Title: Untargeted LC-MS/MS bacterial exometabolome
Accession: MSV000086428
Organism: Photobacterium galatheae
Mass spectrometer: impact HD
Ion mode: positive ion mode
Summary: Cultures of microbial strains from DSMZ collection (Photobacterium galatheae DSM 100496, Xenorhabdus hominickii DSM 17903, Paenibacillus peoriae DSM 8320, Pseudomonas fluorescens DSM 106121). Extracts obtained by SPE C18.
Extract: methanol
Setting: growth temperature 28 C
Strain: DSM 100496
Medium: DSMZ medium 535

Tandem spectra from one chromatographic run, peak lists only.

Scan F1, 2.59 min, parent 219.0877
91.0082; 11
98.9303; 25
103.0112; 17
105.0264; 8
112.9932; 12
116.9457; 12
120.0407; 100
121.0437; 7
128.0198; 17
146.0614; 21

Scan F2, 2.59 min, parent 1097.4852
229.1310; 63
357.2018; 41
369.1290; 50
373.1277; 32
455.2067; 60
501.1891; 71
612.2262; 100
741.2739; 88
869.3366; 69
870.3359; 35

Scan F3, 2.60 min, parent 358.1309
70.0130; 13
83.9966; 10
86.0487; 7
104.0097; 6
116.0299; 62
158.0853; 6
167.0499; 100
168.0533; 8
180.0832; 6
226.0944; 5

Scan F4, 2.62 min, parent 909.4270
209.0666; 45
229.0948; 100
247.1073; 64
274.0734; 91
292.0849; 31
338.1205; 53
409.1973; 22
455.2069; 96
456.2101; 21
866.5054; 36

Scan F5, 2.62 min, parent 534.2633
86.0490; 12
110.0291; 11
116.0296; 14
221.0782; 25
249.0768; 55
278.1057; 24
306.1039; 100
307.1076; 19
391.1995; 39
419.1951; 29

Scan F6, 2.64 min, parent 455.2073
70.0135; 31
83.9965; 26
102.0110; 30
110.0295; 24
116.0294; 18
118.0459; 18
181.0674; 100
183.0831; 59
209.0667; 52
229.0950; 43

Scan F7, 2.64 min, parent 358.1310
70.0138; 17
83.9962; 11
86.0486; 16
104.0093; 9
110.0303; 9
116.0298; 70
120.0408; 19
129.0637; 9
167.0498; 100
168.0518; 12

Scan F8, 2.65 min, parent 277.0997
83.9964; 17
103.0110; 6
107.0067; 5
120.0409; 100
121.0445; 8
136.0393; 8
166.0548; 12

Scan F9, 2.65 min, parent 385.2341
70.0133; 39
86.0488; 28
110.0290; 49
116.0297; 26
120.0409; 31
127.0484; 52
130.0477; 29
155.0488; 53
215.1144; 100
221.0794; 24

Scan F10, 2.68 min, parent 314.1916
86.0491; 7
98.0518; 17
112.0706; 34
116.0300; 6
141.1026; 11
155.0844; 100
156.0873; 8
169.1023; 19
197.1010; 6
201.0966; 57

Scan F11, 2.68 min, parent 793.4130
183.1197; 16
229.1311; 71
266.0945; 52
322.1248; 10
351.1904; 100
352.1938; 20
379.1873; 22
397.1980; 64
398.2016; 13
415.2104; 42

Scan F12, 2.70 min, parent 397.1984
70.0133; 73
127.0477; 15
141.0295; 16
144.0662; 19
169.0291; 19
183.0480; 16
183.1200; 52
229.1314; 100
266.0942; 29
284.1207; 16

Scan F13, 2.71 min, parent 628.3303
155.0477; 22
186.0948; 21
187.0429; 8
243.1118; 15
256.1090; 8
284.1064; 47
302.1183; 7
318.1508; 7
415.2108; 100
416.2142; 23

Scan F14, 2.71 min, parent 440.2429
116.0300; 43
120.0407; 46
127.0479; 25
129.0640; 32
167.0501; 43
184.0786; 67
195.0486; 30
212.0775; 100
213.0969; 35
297.1760; 33

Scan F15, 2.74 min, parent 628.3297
155.0480; 22
186.0952; 9
187.0428; 8
243.1121; 15
256.1077; 7
284.1066; 45
285.1098; 6
318.1514; 7
415.2105; 100
416.2136; 20

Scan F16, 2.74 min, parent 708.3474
233.1059; 23
240.1122; 27
261.1036; 35
263.1190; 29
279.1161; 17
369.1816; 20
376.1764; 33
387.1928; 72
502.2620; 100
503.2652; 24

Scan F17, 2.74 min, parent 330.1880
70.0134; 29
86.0491; 27
118.0453; 11
120.0414; 50
128.0686; 100
129.0674; 12
149.0249; 16
157.0992; 10
171.0810; 12
217.0997; 13

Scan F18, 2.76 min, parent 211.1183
70.0136; 49
86.0489; 21
98.0153; 26
114.0499; 32
138.0913; 55
153.0321; 16
154.0398; 100
155.1209; 13
183.1197; 32
211.1189; 66

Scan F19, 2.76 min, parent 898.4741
240.1122; 8
263.1193; 16
369.1811; 8
387.1929; 38
388.1961; 9
502.2622; 100
503.2653; 29
504.2673; 5

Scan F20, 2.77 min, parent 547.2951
127.0479; 8
128.0690; 11
155.0482; 15
195.0852; 16
213.0981; 16
215.1140; 100
216.1170; 12
230.1155; 9
269.1300; 8
272.1416; 28

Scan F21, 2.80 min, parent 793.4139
86.0493; 6
116.0299; 100
117.0332; 5
203.0755; 5
229.1315; 12
254.1289; 8
282.1272; 6
397.1989; 50
398.2019; 9
411.1785; 5

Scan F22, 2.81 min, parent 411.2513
70.0135; 14
112.0704; 14
141.1025; 14
153.0683; 100
154.0715; 10
169.1022; 53
181.0675; 27
197.1010; 38
215.1141; 77
298.1597; 43

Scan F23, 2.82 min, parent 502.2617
116.0298; 50
120.0408; 46
129.0639; 100
222.0995; 28
240.1120; 89
263.1194; 41
359.1960; 31
369.1809; 42
387.1927; 84
388.1960; 21

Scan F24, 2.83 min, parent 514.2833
70.0134; 8
159.0435; 13
183.1201; 4
187.0426; 13
229.1314; 100
230.1347; 13

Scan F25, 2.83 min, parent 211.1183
70.0136; 58
71.9928; 13
98.0154; 54
114.0500; 51
127.0475; 11
138.0911; 74
154.0399; 64
155.1200; 15
183.1200; 32
211.1185; 100

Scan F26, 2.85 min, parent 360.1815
70.0136; 48
86.0490; 63
116.0299; 49
120.0407; 82
155.0848; 25
201.0967; 100
217.1088; 98
218.1118; 13
245.1073; 11
263.1190; 22

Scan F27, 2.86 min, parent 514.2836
70.0134; 9
136.0389; 4
159.0437; 13
183.1200; 5
187.0424; 12
229.1315; 100
230.1348; 13

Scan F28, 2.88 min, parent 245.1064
70.0136; 11
98.0154; 5
103.0113; 6
120.0409; 44
153.0319; 11
154.0399; 100
155.0429; 7
172.0810; 13
217.1080; 8
245.1080; 7

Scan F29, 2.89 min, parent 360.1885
70.0135; 28
86.0488; 68
110.0289; 10
116.0295; 30
120.0406; 44
155.0846; 23
183.0840; 16
201.0967; 100
217.1088; 50
263.1186; 10

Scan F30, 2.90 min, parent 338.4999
70.0132; 24
84.0329; 21
110.0292; 100
116.0296; 25
120.0412; 24
129.0638; 26
130.0475; 23
147.0780; 33
183.0833; 26
244.1439; 81

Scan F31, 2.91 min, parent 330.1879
86.0489; 24
116.0297; 14
118.0458; 14
128.0688; 100
129.0699; 10
157.1009; 10
171.0826; 9
185.0990; 9
185.1365; 10
217.0945; 14

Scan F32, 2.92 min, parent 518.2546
183.1197; 7
266.0945; 6
306.0901; 31
307.0930; 4
351.1906; 6
373.1742; 12
407.1515; 5
419.1819; 80
420.1847; 18
518.2554; 100

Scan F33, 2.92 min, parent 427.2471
70.0135; 20
127.0481; 25
128.0687; 66
139.0864; 36
155.0478; 24
167.0864; 21
185.0994; 30
195.0859; 19
213.0980; 31
215.1138; 100

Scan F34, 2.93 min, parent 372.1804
105.0270; 8
116.0295; 5
128.0321; 54
132.0433; 100
133.0462; 9
201.1116; 44
202.1154; 5
229.1103; 13
257.1082; 6
275.1204; 12

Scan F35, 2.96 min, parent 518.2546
70.0138; 5
116.0298; 8
120.0411; 5
230.0789; 14
306.0903; 35
307.0923; 5
373.1736; 14
419.1819; 84
420.1855; 20
518.2543; 100

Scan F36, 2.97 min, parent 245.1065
70.0133; 12
98.0152; 26
103.0106; 9
120.0408; 81
121.0440; 6
153.0321; 13
154.0398; 100
155.0431; 8
172.0815; 13
245.1063; 8

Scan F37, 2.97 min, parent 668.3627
167.0496; 6
184.0789; 10
201.0964; 11
212.0774; 54
229.1313; 100
230.1345; 13
326.1573; 7
343.1841; 11
440.2431; 45
441.2463; 12

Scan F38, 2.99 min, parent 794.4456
212.0776; 19
299.1177; 30
384.2151; 14
394.1988; 17
412.2104; 41
527.2798; 100
528.2805; 32
679.3807; 53
680.3797; 22
794.4461; 51

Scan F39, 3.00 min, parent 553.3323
70.0133; 4
200.1126; 19
228.1111; 5
229.1313; 70
230.1347; 9
326.1934; 100
327.1965; 19

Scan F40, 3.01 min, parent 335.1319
84.0329; 56
100.9982; 29
110.0292; 32
120.0410; 21
127.0192; 26
130.0484; 31
161.0127; 76
170.9986; 22
189.0121; 100
202.0824; 22

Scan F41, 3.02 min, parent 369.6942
70.0136; 30
110.0292; 27
116.0298; 100
120.0412; 27
218.0692; 19
236.0805; 61
254.0932; 64
264.0795; 40
272.1051; 34
349.1748; 34

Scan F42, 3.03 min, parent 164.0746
79.0049; 14
103.0108; 23
105.0017; 4
105.0268; 100
106.0303; 8

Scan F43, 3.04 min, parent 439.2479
70.0133; 20
72.0294; 9
86.0490; 29
116.0298; 100
183.0835; 18
183.1199; 52
197.1017; 27
211.1186; 49
213.0979; 18
229.1314; 20

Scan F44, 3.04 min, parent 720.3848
216.0982; 7
234.1111; 4
263.1192; 22
279.1522; 5
297.1639; 5
307.1493; 6
360.1801; 100
361.1832; 25

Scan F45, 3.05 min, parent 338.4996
70.0136; 22
84.0328; 19
110.0292; 100
120.0409; 22
129.0644; 28
130.0489; 19
147.0779; 36
217.1074; 20
244.1441; 79
266.1418; 21

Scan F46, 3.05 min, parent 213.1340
72.0297; 31
84.0321; 12
86.0492; 19
100.0319; 11
110.0285; 13
112.9935; 9
114.0498; 18
140.1071; 100
167.0859; 18
168.1061; 17

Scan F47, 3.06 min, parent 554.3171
70.0134; 6
195.0851; 4
200.1122; 5
201.0967; 9
229.1315; 82
230.1345; 11
326.1934; 100
327.1966; 19

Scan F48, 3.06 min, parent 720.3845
216.0980; 7
234.1113; 5
263.1193; 23
279.1518; 6
297.1641; 4
307.1498; 6
360.1800; 100
361.1831; 23

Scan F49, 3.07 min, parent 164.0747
79.0053; 12
103.0106; 21
105.0015; 4
105.0268; 100
106.0303; 7

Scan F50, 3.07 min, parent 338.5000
70.0132; 26
84.0325; 22
110.0292; 100
120.0409; 23
129.0642; 33
130.0492; 21
147.0778; 37
217.1082; 27
244.1441; 86
266.1418; 21

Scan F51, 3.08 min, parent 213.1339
72.0283; 22
86.0490; 25
110.0285; 51
114.0500; 25
132.9212; 19
140.1073; 100
150.9345; 28
165.0693; 23
167.0854; 15
168.1082; 25

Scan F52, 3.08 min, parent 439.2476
70.0137; 36
86.0486; 40
98.0523; 23
110.0290; 20
116.0299; 86
183.1202; 69
197.1366; 27
211.1182; 55
213.0976; 100
229.1310; 22

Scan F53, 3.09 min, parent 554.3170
70.0135; 7
195.0848; 4
200.1125; 6
201.0969; 8
229.1313; 83
230.1347; 11
326.1934; 100
327.1965; 18

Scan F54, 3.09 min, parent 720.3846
216.0980; 7
234.1107; 5
263.1191; 25
264.1219; 4
279.1515; 5
297.1634; 4
307.1500; 5
360.1800; 100
361.1835; 24

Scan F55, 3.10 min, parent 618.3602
152.0478; 60
183.1201; 46
211.1188; 61
245.1178; 38
265.1466; 52
273.1159; 88
293.1440; 100
326.1938; 43
360.1804; 31
618.3617; 36

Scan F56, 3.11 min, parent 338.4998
70.0136; 20
84.0323; 17
110.0294; 100
120.0406; 17
129.0643; 27
130.0486; 15
147.0778; 29
217.1084; 19
244.1439; 74
266.1407; 15

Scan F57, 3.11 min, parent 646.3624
116.0301; 39
164.0500; 32
180.0474; 35
182.0625; 28
183.1201; 79
211.1185; 100
229.1310; 43
277.1477; 31
321.1398; 41
326.1933; 70

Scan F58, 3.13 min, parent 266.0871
134.0088; 25
152.0227; 5
164.9913; 12
182.0202; 100
183.0218; 7
248.0753; 5
266.0862; 4

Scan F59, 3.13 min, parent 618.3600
152.0478; 66
183.1202; 48
211.1185; 67
217.1089; 84
245.1075; 71
263.1206; 48
265.1463; 52
293.1436; 100
326.1929; 46
360.1800; 73

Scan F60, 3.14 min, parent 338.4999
70.0133; 22
84.0331; 17
110.0292; 100
120.0404; 18
129.0645; 29
130.0487; 19
147.0776; 31
217.1080; 20
244.1442; 80
266.1411; 18
